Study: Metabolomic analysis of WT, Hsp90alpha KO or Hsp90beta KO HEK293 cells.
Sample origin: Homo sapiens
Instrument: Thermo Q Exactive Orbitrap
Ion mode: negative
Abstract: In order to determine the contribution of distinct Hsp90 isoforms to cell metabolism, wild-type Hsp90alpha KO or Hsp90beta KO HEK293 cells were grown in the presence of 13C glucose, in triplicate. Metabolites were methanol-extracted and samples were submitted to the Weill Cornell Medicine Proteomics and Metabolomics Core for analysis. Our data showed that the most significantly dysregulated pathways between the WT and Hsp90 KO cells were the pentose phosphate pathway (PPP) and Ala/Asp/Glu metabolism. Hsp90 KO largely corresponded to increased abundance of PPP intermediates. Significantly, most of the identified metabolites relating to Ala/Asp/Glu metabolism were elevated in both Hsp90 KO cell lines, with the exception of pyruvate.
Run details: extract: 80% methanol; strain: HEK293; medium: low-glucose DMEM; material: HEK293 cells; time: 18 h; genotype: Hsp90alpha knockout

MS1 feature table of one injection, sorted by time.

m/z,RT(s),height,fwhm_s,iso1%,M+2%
155.071,667,1.2e5,44,-,-
240.065,667,1.1e5,11,-,-
305.069,667,8.7e4,9,-,-
247.094,667,7.6e4,9,-,-
228.099,667,4.9e4,7,-,-
183.103,667,3.3e4,7,-,-
241.012,668,1.9e5,16,-,-
127.020,668,1.6e5,8,-,-
185.082,668,1.3e5,22,-,-
254.066,668,9.5e4,11,-,-
364.036,668,3.9e4,7,-,-
283.264,669,3.1e5,413,-,-
306.220,669,1.6e5,9,-,-
280.104,669,1.1e5,13,-,-
554.118,670,1.5e5,7,-,-
548.155,670,1.5e5,5,-,-
307.061,670,1.4e5,11,-,-
147.020,670,1.1e5,39,-,-
154.087,670,1.0e5,47,-,-
159.103,670,7.8e4,18,-,-
122.033,670,7.7e4,7,-,-
99.009,671,2.6e5,73,-,-
365.088,671,2.4e5,8,-,-
819.275,671,1.5e5,11,-,-
184.038,671,1.2e5,13,-,-
85.203,672,3.1e5,5,-,-
270.076,672,2.3e5,18,-,-
129.092,672,1.6e5,32,-,-
381.795,672,1.6e5,8,-,-
179.046,672,1.1e5,6,-,-
250.093,672,6.0e4,14,-,-
204.004,674,3.5e5,31,-,-
199.170,674,2.4e5,415,-,-
635.147,674,1.6e5,13,-,-
144.081,674,1.0e5,8,-,-
199.134,674,4.9e4,24,-,-
77.280,674,4.8e4,6,-,-
228.049,675,2.5e5,20,-,-
659.236,675,1.6e5,9,-,-
301.080,675,6.4e4,16,-,-
611.149,675,5.7e4,21,-,-
84.325,675,5.5e4,8,-,-
277.050,675,5.2e4,15,-,-
91.030,675,5.0e4,25,-,-
80.261,675,4.5e4,7,-,-
476.165,676,4.5e5,13,34,16
193.035,676,3.1e5,18,-,-
149.053,676,2.1e5,7,-,-
164.072,676,2.0e5,108,-,-
81.114,676,1.5e5,9,-,-
403.060,676,1.5e5,18,-,-
338.066,676,1.4e5,19,-,-
244.014,676,1.0e5,8,-,-
81.115,676,8.5e4,9,-,-
389.151,676,6.5e4,13,-,-
337.133,676,4.2e4,8,-,-
431.091,677,2.3e5,15,-,-
149.049,677,1.9e5,13,-,-
168.028,677,1.9e5,20,-,-
81.117,677,1.2e5,6,-,-
474.149,677,1.1e5,8,-,-
125.036,677,1.1e5,22,-,-
82.972,677,5.0e4,12,-,-
459.086,678,2.0e5,12,-,-
308.098,678,1.8e5,9,-,-
127.040,678,1.7e5,6,-,-
141.056,678,1.1e5,27,-,-
130.060,678,7.3e4,22,-,-
316.124,678,5.1e4,8,-,-
73.022,678,4.6e4,9,-,-
146.092,679,4.4e5,9,-,-
593.147,679,3.5e5,14,27,-
199.039,679,2.5e5,13,-,-
416.141,679,1.7e5,11,-,-
81.117,679,1.7e5,6,-,-
343.091,679,1.3e5,14,-,-
782.243,679,1.3e5,13,-,-
277.114,679,1.2e5,9,-,-
165.040,679,1.0e5,8,-,-
80.261,679,5.8e4,8,-,-
128.043,679,4.0e4,12,-,-
130.015,679,3.5e4,9,-,-
229.083,681,3.9e5,15,-,-
188.067,681,1.8e5,12,-,-
461.115,681,1.4e5,12,-,-
621.151,681,1.3e5,4,-,-
511.124,681,1.0e5,12,-,-
498.147,681,9.2e4,7,-,-
206.077,682,3.5e5,12,-,-
166.018,682,2.9e5,14,-,-
321.087,682,2.2e5,33,-,-
147.020,682,1.4e5,20,-,-
185.057,682,1.4e5,19,-,-
469.126,682,1.2e5,12,-,-
213.186,682,1.0e5,22,-,-
192.034,682,9.8e4,7,-,-
138.031,682,8.6e4,22,-,-
658.183,682,7.6e4,8,-,-
129.033,682,7.2e4,6,-,-
113.989,682,5.3e4,32,-,-
